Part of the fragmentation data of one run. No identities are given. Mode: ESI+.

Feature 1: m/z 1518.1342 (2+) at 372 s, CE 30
strong (>30%): 605.5522 631.5632 164.0082 768.5430
medium (5-30%): 120.9659 304.2287 304.1915 772.5641 769.5543 710.8357 95.0854 81.0699 1902.8881 916.3193 97.1005 268.9773 110.8124 1127.6620

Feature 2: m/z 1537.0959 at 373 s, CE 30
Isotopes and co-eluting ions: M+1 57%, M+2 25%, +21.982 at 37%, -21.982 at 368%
strong (>30%): 790.5328 791.5372
medium (5-30%): 167.9797 304.2140 184.0737 441.2381 506.2628 185.9905 124.9374
weak (<5%): 605.5528 443.2556 465.2368 714.0302 463.2198 442.2420 210.2295 446.5450

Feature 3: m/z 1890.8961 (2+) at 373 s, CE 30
strong (>30%): 768.5513 769.5501 164.0087 605.5510
medium (5-30%): 627.5299 776.5511 120.9660 790.5339 725.5038 606.5518 304.2262 304.1861
weak (<5%): 777.5510 628.5363 3637.5933 791.5386 2543.7620 770.5522

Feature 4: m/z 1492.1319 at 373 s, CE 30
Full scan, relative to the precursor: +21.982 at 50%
strong (>30%): 605.5498
medium (5-30%): 95.0855
weak (<5%): 81.0700 83.0855 109.1012 97.1012 746.5665 71.0856 85.1012 308.2951 121.1011 265.2519

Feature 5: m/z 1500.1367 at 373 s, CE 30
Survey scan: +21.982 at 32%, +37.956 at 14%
strong (>30%): 605.5499 391.3201
medium (5-30%): 364.2612 95.0855 81.0698 109.1011 97.1013 83.0856 363.2896
weak (<5%): 135.1166 613.5513 121.1011 754.5720 93.0698 304.1973 85.1013 123.1165 184.0737

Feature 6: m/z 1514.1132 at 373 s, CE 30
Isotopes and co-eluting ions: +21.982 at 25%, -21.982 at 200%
strong (>30%): 768.5510 164.0083 120.9661 627.5310
medium (5-30%): 605.5504 725.5084
weak (<5%): 95.0854 304.2188 85.3907 81.0698

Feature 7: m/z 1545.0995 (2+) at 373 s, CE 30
strong (>30%): 791.5363 790.5320 184.0731 798.5382 799.5384 304.2119
medium (5-30%): 167.9792 185.9901 2793.9395 548.0481 2915.8357 1809.6697 93.1231 631.5603 131.1103 218.9641 106.3892

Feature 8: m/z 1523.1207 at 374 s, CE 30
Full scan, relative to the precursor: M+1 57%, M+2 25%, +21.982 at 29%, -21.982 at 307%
strong (>30%): 164.0081 768.5538 120.9663 769.5560 776.5538 777.5594 605.5486 304.2019 733.5128
medium (5-30%): 627.5299 734.5142 628.5328 606.5535 725.5074 86.7116 107.4263 1476.4652

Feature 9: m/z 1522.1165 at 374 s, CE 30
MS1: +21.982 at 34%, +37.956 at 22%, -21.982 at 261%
strong (>30%): 768.5547 776.5516 164.0082 120.9661 627.5338 733.5180
medium (5-30%): 605.5476 304.1931 725.5084 304.2350 95.0859
weak (<5%): 292.2647 635.5385 872.1247 145.9977 540.7564 370.3880 81.0701

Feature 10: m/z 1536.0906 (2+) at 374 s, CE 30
strong (>30%): 790.5327
medium (5-30%): 184.0742 506.2625 167.9798 441.2361 304.2172
weak (<5%): 605.5479 87.8332 747.4921

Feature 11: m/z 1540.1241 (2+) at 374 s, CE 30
strong (>30%): 794.5684 768.5463 164.0081 120.9662 304.2165
medium (5-30%): 653.5440 790.5298 627.5283 631.5614 725.5069 791.5344 605.5410 710.8541 141.1271 2468.9495 161.7268 70.3774 99.7258

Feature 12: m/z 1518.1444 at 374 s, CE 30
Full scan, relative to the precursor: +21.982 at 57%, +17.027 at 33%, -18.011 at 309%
strong (>30%): 631.5646 605.5491
medium (5-30%): 304.2103 184.0735 83.0854 768.5508 95.0857 164.0089 97.1011 81.0701 109.1013 135.1168 71.0857 1219.4817
weak (<5%): 120.9664 712.3342 111.7541 93.0695

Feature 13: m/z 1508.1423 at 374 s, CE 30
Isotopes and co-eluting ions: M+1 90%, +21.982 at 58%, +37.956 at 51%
strong (>30%): 391.3206
medium (5-30%): 304.2286 364.2600 304.1877 184.0730 712.4634 673.4077 72.3310 125.9971

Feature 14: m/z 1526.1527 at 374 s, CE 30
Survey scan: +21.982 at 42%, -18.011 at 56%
strong (>30%): 605.5521 391.3216 631.5655
medium (5-30%): 790.5267 304.1891 184.0742 304.2294 81.0700 95.0858 417.3347 97.1014 791.5328 639.5739 257.7957 71.0855 390.2751 93.0699 249.8020

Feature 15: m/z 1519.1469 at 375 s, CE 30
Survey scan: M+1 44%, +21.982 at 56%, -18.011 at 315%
strong (>30%): 605.5493 632.5687 631.5621 184.0731 606.5521 304.2193
medium (5-30%): 768.5466 95.0854 83.0853 81.0695 120.9662 164.0073 302.4092 613.6368 97.1010 385.4301 469.8991 100.4743

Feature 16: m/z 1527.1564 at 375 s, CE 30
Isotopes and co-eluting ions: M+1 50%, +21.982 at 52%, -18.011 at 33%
strong (>30%): 605.5482 606.5502 391.3200 304.1951
medium (5-30%): 631.5624 95.0852 632.5656 81.0699 392.3238 184.0730 710.9352 418.3394 230.1554 364.2624 78.2640 745.7603 109.1008 103.5929

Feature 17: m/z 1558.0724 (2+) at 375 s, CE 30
strong (>30%): 790.5347 1558.0881
medium (5-30%): 167.9791 304.2278 441.2352 304.1884 184.0742 547.6822 710.7985 803.5682 329.2401 2551.4358 120.9664 261.1737 1148.8152 1321.2620 706.0974 768.5508

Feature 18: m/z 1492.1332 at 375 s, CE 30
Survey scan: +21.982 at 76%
strong (>30%): 605.5502
medium (5-30%): 184.0736 304.1940
weak (<5%): 304.2343 95.0857 81.0701 97.1016 83.0856 265.2547

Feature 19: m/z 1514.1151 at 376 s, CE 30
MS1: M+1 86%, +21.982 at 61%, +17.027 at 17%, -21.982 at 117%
strong (>30%): 768.5530 164.0083 120.9664
medium (5-30%): 627.5288 304.2213 605.5486 725.5101 712.1992 1002.9434 140.5888 97.9127
weak (<5%): 188.8285 81.3560 162.2360 140.8617 98.4663

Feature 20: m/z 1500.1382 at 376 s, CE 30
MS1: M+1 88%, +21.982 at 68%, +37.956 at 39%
strong (>30%): 605.5513 391.3200 304.2035
medium (5-30%): 364.2623 613.5480 710.7746 377.0539 505.8919 412.4310 95.0850 85.4762 85.5467 180.7700

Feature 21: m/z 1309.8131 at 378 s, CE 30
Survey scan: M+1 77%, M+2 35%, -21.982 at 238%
strong (>30%): 336.0663 1309.8079 996.7332
medium (5-30%): 1291.7899 132.9874
weak (<5%): 304.2314 710.7100 226.0683 834.6721 148.1764

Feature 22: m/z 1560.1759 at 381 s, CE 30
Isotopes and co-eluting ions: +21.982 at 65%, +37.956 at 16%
strong (>30%): 389.3055 392.2924
medium (5-30%): 639.5675 93.0700 81.0702 304.1924 780.5876
weak (<5%): 294.3153 107.0851 95.0853 184.0730 79.0544 121.1013 91.0545 119.0854 109.1012 105.0701 307.2989

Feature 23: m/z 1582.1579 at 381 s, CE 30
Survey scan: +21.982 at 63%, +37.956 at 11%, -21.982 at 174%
strong (>30%): 802.5698 803.5784 164.0080 120.9659 304.2036 759.5288
medium (5-30%): 760.5311 662.5535 184.0731 491.2568 1235.6095 921.6392 195.5861 81.0693 206.5640 145.9298 97.1173 70.8666

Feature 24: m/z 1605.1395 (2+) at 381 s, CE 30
strong (>30%): 824.5534 825.5563
medium (5-30%): 167.9792 304.2103
weak (<5%): 824.3906 185.9913 781.4966 723.8538 2865.4746 591.4197 640.9736 86.0966 141.8330 571.5905 239.6142 91.7242

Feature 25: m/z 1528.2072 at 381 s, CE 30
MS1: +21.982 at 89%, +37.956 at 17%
strong (>30%): 184.0734
medium (5-30%): 748.6200 304.2162
weak (<5%): 86.0963 1468.8715 793.3655 156.8132 92.1368 340.6250 301.6745 256.5591 121.8171 108.6631 171.2335 83.2769

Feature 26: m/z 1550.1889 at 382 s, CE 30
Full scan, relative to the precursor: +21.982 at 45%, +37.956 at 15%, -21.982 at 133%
strong (>30%): 770.6030 711.5330 146.9820
medium (5-30%): 304.2130 565.5504 86.0963 71.0854 153.0734 671.9598 184.0732 126.7532 272.4815
weak (<5%): 76.4476 152.6258

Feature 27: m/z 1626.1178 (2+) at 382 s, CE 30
strong (>30%): 824.5554
medium (5-30%): 1626.1232 167.9795 185.9903 304.1914 304.2283
weak (<5%): 124.9375 781.5015 862.3099 91.6135 251.3145 1365.8191 857.6335 581.0391 128.8633 93.4404 371.5791 90.7129

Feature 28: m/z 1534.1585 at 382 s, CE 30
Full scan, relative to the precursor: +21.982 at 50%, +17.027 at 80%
strong (>30%): 389.3052 392.2916 363.2886
medium (5-30%): 304.1917 81.0699 306.6547 107.4178 93.0702 263.5009

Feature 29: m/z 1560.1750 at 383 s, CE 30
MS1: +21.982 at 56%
strong (>30%): 389.3046 392.2928 390.3080
medium (5-30%): 81.0700 95.0855 79.0543 393.2962 93.0699 304.2216 121.1013 294.3148 639.5696 307.3005 640.5759
weak (<5%): 109.1008 91.0542 107.0853 781.5886

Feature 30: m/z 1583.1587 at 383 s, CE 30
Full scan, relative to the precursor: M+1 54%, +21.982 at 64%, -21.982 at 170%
strong (>30%): 803.5734 802.5706 120.9664 164.0078
medium (5-30%): 759.5298 304.1947 760.5312 304.2354 662.5538 640.5706 491.2559 1220.8235 322.0457 352.3671
weak (<5%): 136.6108 406.1341 293.8845 116.4656

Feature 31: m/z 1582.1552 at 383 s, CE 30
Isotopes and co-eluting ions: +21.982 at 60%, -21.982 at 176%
strong (>30%): 802.5715 120.9661
medium (5-30%): 759.5275 164.0082 304.2141 661.5457 307.2986 145.9974
weak (<5%): 83.0856 807.8246 710.8771 1008.0310 121.1012 155.2778 1069.7473 75.3127 491.2509 255.1737

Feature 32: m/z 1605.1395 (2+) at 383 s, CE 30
strong (>30%): 824.5538 825.5567
medium (5-30%): 167.9796 304.2003
weak (<5%): 185.9902 824.3919 124.9369 781.5109 830.6649 2067.2642 89.3935 1553.2422 419.5840 375.0898 1270.4358 100.6840 213.5947 1464.0051

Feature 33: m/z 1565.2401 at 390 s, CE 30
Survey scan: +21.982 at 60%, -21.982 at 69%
strong (>30%): 835.6644 836.6694 652.6018 653.6047 776.5922 777.5947 184.0733 86.0964 146.9814
medium (5-30%): 304.2227 712.9357 713.0634 1088.8177 71.0729 359.2065 207.7115 206.2964 122.9864

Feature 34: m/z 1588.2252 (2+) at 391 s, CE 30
strong (>30%): 835.6630 652.5998 653.6040 836.6695 776.5916 777.5981 1588.2192 304.2068 86.0963
medium (5-30%): 184.0738 146.9818 712.5706 774.5347 184.0566 296.9658 134.4452 128.6552 269.4937

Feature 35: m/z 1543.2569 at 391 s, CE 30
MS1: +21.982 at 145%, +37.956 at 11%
strong (>30%): 184.0733
medium (5-30%): 813.6827 86.0965
weak (<5%): 304.1913 124.9999 304.2267 744.5425

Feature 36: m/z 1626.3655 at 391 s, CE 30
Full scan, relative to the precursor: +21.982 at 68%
strong (>30%): 184.0733
medium (5-30%): 86.0964 124.9998 185.0767
weak (<5%): 813.6861 814.6863 104.1070

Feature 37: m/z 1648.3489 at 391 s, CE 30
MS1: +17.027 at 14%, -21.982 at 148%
strong (>30%): 836.6693 652.6008 835.6664 653.6035 776.5947 777.5966 86.0965 146.9817
medium (5-30%): 304.2159 198.0895
weak (<5%): 71.0730 836.4948 825.6165 184.0763 1407.9641 92.9599 86.2841

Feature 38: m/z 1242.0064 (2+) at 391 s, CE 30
strong (>30%): 835.6665 652.6003 776.5926 836.6677
medium (5-30%): 86.0965 653.6052 777.5951 146.9819 1649.3214
weak (<5%): 304.1998 1648.3262 837.6694 612.6015 776.4415 92.8483 778.5905

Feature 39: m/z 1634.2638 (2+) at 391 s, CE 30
strong (>30%): 836.6705 835.6718 776.5948 652.6011 653.6003 304.2204 777.5892 146.9812 86.0964
medium (5-30%): 711.9311 184.0729 304.1842 2123.5505 303.4664 956.8318 2648.5210 113.7820 345.5208

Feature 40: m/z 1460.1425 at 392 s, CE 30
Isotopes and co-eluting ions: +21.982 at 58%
strong (>30%): 339.2908 392.2938 304.2020
medium (5-30%): 713.1689 367.3158 382.1469 589.5565 263.8694 460.7368 244.7981 73.1028 305.2738

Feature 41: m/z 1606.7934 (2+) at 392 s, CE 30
strong (>30%): 184.0734 835.6671 652.6015 776.5914
medium (5-30%): 86.0965 777.5892 836.6666 626.5836 304.2263 146.9816 809.6477 653.6014 813.6799 750.5722
weak (<5%): 71.0730 196.1465 428.2318 1568.7292

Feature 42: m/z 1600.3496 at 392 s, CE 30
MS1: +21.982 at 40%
strong (>30%): 184.0734
medium (5-30%): 86.0965 124.9999
weak (<5%): 185.0772 788.6721 787.6676 813.6846 814.6957

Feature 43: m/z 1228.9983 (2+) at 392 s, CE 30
strong (>30%): 835.6648 652.5996 776.5939 836.6689 809.6531 86.0963 626.5828 750.5768 653.6011 146.9815
medium (5-30%): 777.5938 810.6494 304.2183 627.5804 1623.3301 751.5817
weak (<5%): 1504.7262 790.3910

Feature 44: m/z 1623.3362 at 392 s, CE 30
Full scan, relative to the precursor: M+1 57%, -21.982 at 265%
strong (>30%): 836.6710 810.6575 809.6522 652.6017 835.6677 86.0964 626.5876 750.5797 653.6031 146.9821 627.5899 776.5934 777.5953 751.5748
medium (5-30%): 184.0737 304.2307 198.0892 435.9290

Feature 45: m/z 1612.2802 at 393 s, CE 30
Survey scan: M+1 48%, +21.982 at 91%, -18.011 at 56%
strong (>30%): 184.0734
medium (5-30%): 86.0965 304.2034 185.0769 124.9999
weak (<5%): 813.6776 652.5997

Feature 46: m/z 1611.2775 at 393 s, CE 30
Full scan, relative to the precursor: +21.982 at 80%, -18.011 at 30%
strong (>30%): 184.0735
medium (5-30%): 86.0964 813.6829 124.9999
weak (<5%): 304.1932 652.5982 835.6552 304.2333 712.4070

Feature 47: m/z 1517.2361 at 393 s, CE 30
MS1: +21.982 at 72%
strong (>30%): 184.0734
medium (5-30%): 304.1937
weak (<5%): 86.0967 787.6622 730.7945 611.0323 710.8999 519.8379 190.3667 73.5335 110.7093 84.3480

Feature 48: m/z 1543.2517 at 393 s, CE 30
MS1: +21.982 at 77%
strong (>30%): 184.0735
medium (5-30%): 86.0965 813.6854
weak (<5%): 304.2121 125.0001

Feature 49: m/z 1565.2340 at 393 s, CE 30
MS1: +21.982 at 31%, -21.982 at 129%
strong (>30%): 835.6670 652.6006 776.5922
medium (5-30%): 86.0965 146.9816 184.0740 304.2277
weak (<5%): 92.8481 626.5853 92.8539 247.3175 809.6453 162.4528

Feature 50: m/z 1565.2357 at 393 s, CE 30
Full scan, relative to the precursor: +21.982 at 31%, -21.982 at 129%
strong (>30%): 836.6717 652.6019 835.6692 653.5980 776.5956 777.5926 86.0967
medium (5-30%): 184.0733 146.9820 304.1965 836.5172 273.7536 172.3181 373.8728 74.3037 529.6846 348.9851
weak (<5%): 243.3001

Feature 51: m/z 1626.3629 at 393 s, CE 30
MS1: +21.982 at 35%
strong (>30%): 184.0733
medium (5-30%): 86.0965 124.9999 185.0768
weak (<5%): 813.6833 814.6883

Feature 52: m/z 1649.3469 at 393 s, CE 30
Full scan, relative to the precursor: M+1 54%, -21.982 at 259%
strong (>30%): 835.6660 836.6697 652.6008 653.6032 776.5941 777.5950
medium (5-30%): 86.0965 146.9816 1649.3407 304.2065
weak (<5%): 198.0891 92.8478 612.6086 776.4418

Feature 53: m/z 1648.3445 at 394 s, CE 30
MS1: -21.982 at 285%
strong (>30%): 835.6660 652.6004 776.5922
medium (5-30%): 86.0965 146.9816 1648.3553
weak (<5%): 304.2091 92.8477 198.0893 612.6066 72.5081 71.0731 836.6623

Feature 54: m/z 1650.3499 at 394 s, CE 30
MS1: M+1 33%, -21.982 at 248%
strong (>30%): 836.6686 653.6029 835.6640 652.6016 777.5959 837.6751 776.5906 86.0964 654.6066 146.9818
medium (5-30%): 778.5970 304.2288 1650.3333 71.0730 304.1880
weak (<5%): 1293.8163 72.0809 710.8607

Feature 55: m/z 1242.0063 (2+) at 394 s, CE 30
strong (>30%): 652.6002 835.6671 776.5933 836.6698 653.6039
medium (5-30%): 777.5939 86.0965 146.9818 304.2117 1649.3202 1648.3374
weak (<5%): 837.6709 72.5082 612.6135 776.4411 92.8484 71.0732 713.4022

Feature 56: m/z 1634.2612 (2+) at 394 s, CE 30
strong (>30%): 835.6668 652.5992 836.6699 776.5989 653.5989 777.5959 304.2076 184.0732
medium (5-30%): 86.0964 146.9820 626.5778 712.9166 517.8448 1317.8654 83.5807 1505.3917 1327.9308 588.6125

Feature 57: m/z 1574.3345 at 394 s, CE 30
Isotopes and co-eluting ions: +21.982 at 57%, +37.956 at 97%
strong (>30%): 184.0734
medium (5-30%): 86.0964 787.6703 125.0000
weak (<5%): 304.2022

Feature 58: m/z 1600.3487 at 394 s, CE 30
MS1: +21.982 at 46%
strong (>30%): 184.0733
medium (5-30%): 86.0964 124.9999 185.0767
weak (<5%): 813.6834 787.6660 788.6722 814.6860 104.1068

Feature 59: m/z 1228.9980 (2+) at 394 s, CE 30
strong (>30%): 835.6656 652.6002 776.5920 86.0964 626.5854 809.6509 836.6746 146.9819 653.6053 750.5781
medium (5-30%): 777.5995 810.6555 627.5925 751.5767 304.2147
weak (<5%): 654.6044 71.0730 837.6762

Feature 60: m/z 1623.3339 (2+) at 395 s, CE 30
strong (>30%): 809.6505 835.6677 652.5995 836.6691 810.6541 626.5833 1623.3223 653.6041 86.0965 750.5770 776.5927 777.5956 751.5795 627.5880 146.9817
medium (5-30%): 304.1928 71.0732 198.0888

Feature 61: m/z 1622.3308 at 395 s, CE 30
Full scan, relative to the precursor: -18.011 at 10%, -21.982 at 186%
strong (>30%): 835.6664 809.6503 652.6004 626.5843 776.5911 750.5790 86.0964 146.9818
medium (5-30%): 1622.3384 184.0733 304.1942
weak (<5%): 713.1215 198.0893 809.4736 835.4848 92.8479 71.0732 939.3264

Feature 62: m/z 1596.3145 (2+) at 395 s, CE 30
strong (>30%): 809.6521 750.5782 626.5840 184.0737
medium (5-30%): 304.2197 86.0966 146.9816 304.1839 71.0731 94.0012
weak (<5%): 199.0658 167.2852 393.5193 89.9569

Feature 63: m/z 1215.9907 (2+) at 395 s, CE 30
strong (>30%): 809.6506 750.5772 626.5833 835.6638 810.6587 652.5986 86.0964 776.5906
medium (5-30%): 146.9819 836.6667 627.5942 653.6007 751.5824 777.5887 304.1887
weak (<5%): 71.0729 171.0833 1623.3433

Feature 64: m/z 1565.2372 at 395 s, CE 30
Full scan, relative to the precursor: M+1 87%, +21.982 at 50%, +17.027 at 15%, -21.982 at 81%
strong (>30%): 835.6632 836.6689 652.5988 304.2001 86.0966 653.5997
medium (5-30%): 777.5909 776.5883 184.0742 626.5876 1141.5236 146.9812 489.9315 909.9067 710.6813 886.8693 249.7255 251.2627

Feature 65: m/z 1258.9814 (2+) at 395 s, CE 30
strong (>30%): 652.5991 835.6693 776.5911 836.6674 809.6502 653.6006 750.5797 626.5886 86.0964 146.9818 777.5918 810.6504 627.5874
medium (5-30%): 304.1952 751.5795 778.5991 304.2309 1319.6757

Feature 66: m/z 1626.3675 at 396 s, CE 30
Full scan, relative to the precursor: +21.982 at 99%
strong (>30%): 184.0734
medium (5-30%): 86.0964 813.6909 125.0000
weak (<5%): 304.2274

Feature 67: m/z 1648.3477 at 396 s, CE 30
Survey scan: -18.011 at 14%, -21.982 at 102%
strong (>30%): 835.6637 652.6008 836.6710 653.6010 776.5985 777.5922 86.0963
medium (5-30%): 146.9819 304.1935 304.2341 1434.6538 198.0888 84.3033 295.1876 349.9084
weak (<5%): 75.2805

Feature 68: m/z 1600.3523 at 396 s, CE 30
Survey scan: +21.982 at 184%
strong (>30%): 184.0735
medium (5-30%): 304.2096 86.0963
weak (<5%): 185.0764 125.0003 1483.5088 112.6621 119.6467 117.2307 250.3108 236.9723 344.9775 173.8580

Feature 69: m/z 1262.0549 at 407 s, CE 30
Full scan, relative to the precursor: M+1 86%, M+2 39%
strong (>30%): 667.5274
medium (5-30%): 304.2094 605.1764 773.3561 1062.1354 1099.2959 1112.7478 311.0103 96.9696 113.9835

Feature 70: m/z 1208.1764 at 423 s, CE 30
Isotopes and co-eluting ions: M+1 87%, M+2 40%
strong (>30%): 615.5797
weak (<5%): 304.2006

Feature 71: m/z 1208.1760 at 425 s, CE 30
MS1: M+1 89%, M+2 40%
strong (>30%): 615.5796

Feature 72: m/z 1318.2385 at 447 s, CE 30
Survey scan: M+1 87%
strong (>30%): 670.6108
weak (<5%): 304.2061

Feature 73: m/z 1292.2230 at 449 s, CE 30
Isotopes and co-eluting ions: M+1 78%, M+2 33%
strong (>30%): 670.6102 644.5956
medium (5-30%): 304.2273
weak (<5%): 447.4157 289.8455

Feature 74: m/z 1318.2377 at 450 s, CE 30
strong (>30%): 670.6109

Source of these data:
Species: Homo sapiens
Acquired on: Thermo Q Exactive HF hybrid Orbitrap
Genotype: wild type
Material: iPSC-derived cardiomyocytes
Time: 12 days
Method: reversed phase C18, positive mode
Treatment: fatty acid supplementation
Mass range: highmz
Title: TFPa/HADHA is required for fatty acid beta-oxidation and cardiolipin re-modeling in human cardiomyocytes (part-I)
